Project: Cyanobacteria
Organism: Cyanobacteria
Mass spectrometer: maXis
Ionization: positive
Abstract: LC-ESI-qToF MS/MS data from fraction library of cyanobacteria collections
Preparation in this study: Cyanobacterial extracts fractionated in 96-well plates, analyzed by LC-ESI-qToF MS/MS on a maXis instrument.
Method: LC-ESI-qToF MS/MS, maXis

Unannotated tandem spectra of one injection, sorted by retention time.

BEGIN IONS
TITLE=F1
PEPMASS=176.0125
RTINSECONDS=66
57.021 8
89.979 8
97.994 63
98.991 9
100.079 9
101.004 26
107.000 91
108.000 7
116.005 62
116.057 9
117.004 8
117.067 7
125.010 7
134.980 9
136.951 10
137.001 100
138.001 9
140.113 9
143.984 7
146.006 72
147.004 9
154.978 8
END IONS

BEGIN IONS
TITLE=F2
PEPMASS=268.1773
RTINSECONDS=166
72.974 74
99.043 70
101.031 71
105.108 71
127.119 71
140.998 70
141.066 61
144.084 62
147.021 74
160.071 61
171.996 74
172.087 63
190.941 61
191.960 74
215.891 64
220.052 68
225.054 62
229.074 100
235.210 62
240.147 66
241.119 61
266.158 72
END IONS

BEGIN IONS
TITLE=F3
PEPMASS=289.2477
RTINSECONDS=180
109.062 62
121.076 82
134.955 56
140.103 61
147.037 66
149.097 56
151.115 82
160.128 66
164.046 71
167.163 65
176.113 66
182.100 74
183.117 65
195.122 66
196.213 60
229.085 81
251.178 76
260.112 61
266.128 57
273.182 62
287.128 100
287.185 62
END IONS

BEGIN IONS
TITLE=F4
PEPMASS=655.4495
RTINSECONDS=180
129.060 11
166.009 9
171.116 9
176.123 10
194.047 11
196.133 100
197.140 23
198.141 9
229.104 10
261.090 11
266.950 9
309.174 10
345.248 13
361.195 9
366.144 9
373.154 9
456.229 9
540.363 54
541.362 20
542.378 13
644.799 11
653.200 9
END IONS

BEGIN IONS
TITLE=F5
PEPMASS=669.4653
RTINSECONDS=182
100.112 9
159.115 9
196.132 97
197.138 38
210.150 15
297.264 9
369.232 10
375.152 9
394.195 10
441.296 12
442.297 14
453.711 10
509.007 9
537.170 11
554.379 100
555.382 37
556.382 15
557.312 9
558.711 9
571.598 9
610.789 10
641.266 9
END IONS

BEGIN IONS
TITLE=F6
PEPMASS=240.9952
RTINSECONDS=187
64.892 8
116.969 8
146.960 8
152.117 7
153.044 8
162.973 100
163.076 7
164.966 9
170.122 7
180.983 35
182.990 7
183.047 9
192.098 10
193.984 7
195.030 8
195.141 7
197.129 7
201.020 7
212.991 7
223.174 7
227.086 7
239.126 12
END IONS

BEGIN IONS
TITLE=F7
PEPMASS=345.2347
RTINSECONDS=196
111.078 57
131.085 61
159.080 66
174.056 68
193.131 66
208.143 61
225.996 73
232.022 59
233.045 72
240.008 62
240.234 100
265.052 65
265.103 69
268.096 64
269.153 58
280.076 59
297.199 62
315.146 70
325.207 62
329.172 62
333.360 68
343.143 95
END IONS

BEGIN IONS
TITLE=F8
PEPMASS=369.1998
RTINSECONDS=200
109.065 27
149.093 30
149.135 27
152.019 24
183.127 51
193.095 26
199.056 26
203.977 26
245.165 26
249.102 28
255.000 25
255.116 55
255.233 32
256.123 58
265.087 25
269.135 41
293.202 24
316.110 26
338.104 28
341.173 25
367.168 32
367.245 100
END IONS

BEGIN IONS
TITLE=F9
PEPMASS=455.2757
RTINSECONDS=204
123.972 80
138.057 61
169.106 73
184.125 59
185.050 73
247.005 73
249.045 59
265.009 59
271.168 63
274.079 67
285.117 60
291.123 69
295.185 61
305.125 61
309.175 69
319.972 59
375.067 60
376.889 100
389.091 60
407.282 69
414.200 68
422.950 68
END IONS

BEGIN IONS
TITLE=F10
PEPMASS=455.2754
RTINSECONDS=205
109.025 71
155.087 71
179.067 78
181.100 74
188.985 88
251.059 72
256.882 76
293.873 69
296.147 72
312.167 71
321.237 100
325.280 69
337.222 72
353.715 72
356.145 71
361.388 71
364.224 69
385.191 76
405.104 72
417.202 75
452.295 74
453.204 90
END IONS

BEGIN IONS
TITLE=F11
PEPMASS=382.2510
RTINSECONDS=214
137.065 55
149.093 42
175.134 40
185.112 42
197.140 42
201.159 40
231.946 42
256.092 40
263.130 45
274.109 40
289.231 41
294.102 42
303.088 44
305.052 41
318.243 100
318.283 47
319.244 41
333.247 42
333.872 40
343.659 40
345.664 58
353.655 50
END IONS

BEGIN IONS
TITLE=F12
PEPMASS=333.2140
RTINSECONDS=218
170.033 17
178.950 22
185.120 19
189.037 17
189.128 17
189.161 17
194.097 23
235.138 24
252.208 20
253.107 17
255.177 32
257.977 20
258.279 26
259.280 18
277.225 24
279.213 19
295.229 21
297.171 18
315.195 100
316.191 33
331.185 52
331.248 17
END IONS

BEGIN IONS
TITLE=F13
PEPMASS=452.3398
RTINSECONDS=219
129.099 10
151.145 8
155.094 8
179.137 12
235.201 14
249.158 8
253.215 35
289.164 8
290.696 19
291.168 17
299.205 68
299.708 20
308.210 100
308.711 57
309.176 59
309.717 13
310.184 10
322.201 8
327.184 53
345.194 10
346.198 10
405.197 27
END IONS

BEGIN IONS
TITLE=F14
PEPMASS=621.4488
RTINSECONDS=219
315.189 35
316.194 8
333.202 100
334.205 13
335.211 4
END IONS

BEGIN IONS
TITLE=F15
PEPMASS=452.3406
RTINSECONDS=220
207.213 12
208.211 10
225.223 9
235.206 25
253.219 36
254.222 15
271.232 12
290.200 23
291.182 10
299.206 58
299.705 38
300.202 16
308.211 100
308.712 47
309.174 76
310.177 18
311.180 10
327.185 60
328.185 14
345.196 15
405.202 15
406.203 10
END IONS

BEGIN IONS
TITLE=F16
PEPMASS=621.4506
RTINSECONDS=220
315.192 28
316.194 10
333.201 100
334.206 27
END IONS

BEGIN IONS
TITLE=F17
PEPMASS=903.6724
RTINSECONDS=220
309.174 20
310.180 4
315.204 5
327.182 31
328.188 5
345.197 12
561.383 10
579.393 29
580.395 16
597.404 26
598.405 11
599.400 5
615.414 100
616.416 33
617.412 9
END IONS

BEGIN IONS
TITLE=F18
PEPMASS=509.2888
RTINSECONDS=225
171.021 36
205.122 34
225.220 55
253.113 39
294.163 42
299.203 34
303.185 42
305.251 37
308.220 36
309.174 50
321.187 47
327.185 100
358.172 34
369.151 34
369.217 34
372.701 34
393.212 45
404.212 46
447.346 35
462.304 41
471.298 53
507.742 42
END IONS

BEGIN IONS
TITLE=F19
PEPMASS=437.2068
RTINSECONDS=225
137.132 71
151.005 79
205.076 63
291.151 74
292.133 59
292.221 63
293.177 63
294.208 63
308.720 64
311.039 69
318.685 59
325.126 100
328.104 59
336.131 79
358.698 60
374.174 60
377.161 77
403.120 73
405.194 92
419.208 62
421.139 60
434.280 69
END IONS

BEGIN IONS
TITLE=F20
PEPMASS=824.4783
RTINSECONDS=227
146.103 6
158.965 6
164.106 10
206.915 6
269.128 6
269.172 6
311.222 7
388.353 6
410.252 60
411.256 17
411.349 7
412.269 5
413.243 6
437.192 100
438.201 15
439.206 7
453.809 6
458.085 6
728.896 6
743.465 6
745.197 7
750.313 8
END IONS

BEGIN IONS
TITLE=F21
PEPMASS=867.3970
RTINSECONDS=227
311.092 4
453.169 100
454.167 15
455.168 15
END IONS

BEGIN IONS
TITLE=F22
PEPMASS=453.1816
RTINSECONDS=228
112.004 75
151.063 85
191.068 69
201.085 93
255.120 100
266.219 81
275.207 68
282.000 80
292.929 88
310.948 71
324.255 69
327.183 93
344.261 85
360.084 75
372.924 78
373.196 66
374.162 97
375.150 76
387.184 66
405.665 69
425.655 100
451.176 86
END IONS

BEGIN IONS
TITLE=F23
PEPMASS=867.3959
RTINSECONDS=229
437.189 6
453.168 100
454.170 30
455.168 13
456.170 6
END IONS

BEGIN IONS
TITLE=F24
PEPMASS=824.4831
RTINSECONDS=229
164.104 11
180.001 5
185.045 5
269.137 7
355.180 5
410.250 50
411.258 12
419.885 5
437.194 100
438.197 34
439.199 8
440.211 6
453.047 7
462.367 5
521.112 5
526.783 5
538.574 6
598.234 5
649.153 5
744.708 5
774.917 5
783.612 5
END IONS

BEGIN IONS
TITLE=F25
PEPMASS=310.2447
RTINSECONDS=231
139.111 43
145.032 49
152.947 67
161.139 45
178.945 41
206.009 42
207.007 41
224.974 55
226.181 50
227.083 46
230.962 52
232.948 55
233.148 45
272.113 50
275.208 86
289.147 45
291.196 45
293.134 46
293.214 100
301.669 45
302.067 44
307.180 46
END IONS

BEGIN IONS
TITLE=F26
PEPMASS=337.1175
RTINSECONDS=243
162.976 16
169.158 9
180.075 10
215.096 10
216.102 9
224.102 9
229.098 9
230.115 13
231.099 23
238.102 18
245.100 9
258.280 11
261.143 11
266.112 9
268.120 100
269.124 14
275.993 12
284.131 27
291.139 15
306.131 9
317.166 9
335.220 23
END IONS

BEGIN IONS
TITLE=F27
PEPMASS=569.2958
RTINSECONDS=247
197.092 84
230.161 76
293.215 86
322.255 90
335.153 100
356.915 78
358.979 83
375.264 79
376.194 84
397.204 91
442.715 91
454.140 72
462.089 79
473.127 86
487.305 88
492.243 78
495.223 72
527.332 69
541.314 67
545.498 81
552.290 76
567.244 88
END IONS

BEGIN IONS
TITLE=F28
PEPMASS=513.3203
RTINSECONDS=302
130.075 63
217.200 56
239.173 53
270.234 58
274.953 51
312.835 52
351.121 100
357.145 81
358.149 74
370.912 64
387.103 59
407.045 63
413.972 56
430.146 62
444.114 63
450.145 59
460.255 63
466.169 78
469.135 63
490.720 66
493.850 58
502.245 59
END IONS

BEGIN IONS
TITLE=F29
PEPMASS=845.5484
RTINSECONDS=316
200.987 100
217.127 88
251.015 85
342.181 67
357.152 65
370.077 71
419.278 77
436.219 67
474.908 65
533.308 73
542.335 71
648.757 79
679.352 76
680.016 73
765.210 91
765.461 68
769.078 74
770.983 67
792.842 80
793.419 85
807.996 94
842.576 98
END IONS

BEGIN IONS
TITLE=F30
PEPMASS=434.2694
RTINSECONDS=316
131.004 68
133.087 67
185.084 89
203.103 73
213.058 68
237.137 71
243.154 79
249.145 70
255.967 74
289.089 65
291.113 80
324.896 67
327.081 67
351.135 100
369.135 71
387.146 67
391.119 68
396.324 71
413.297 68
431.268 68
431.750 73
432.767 73
END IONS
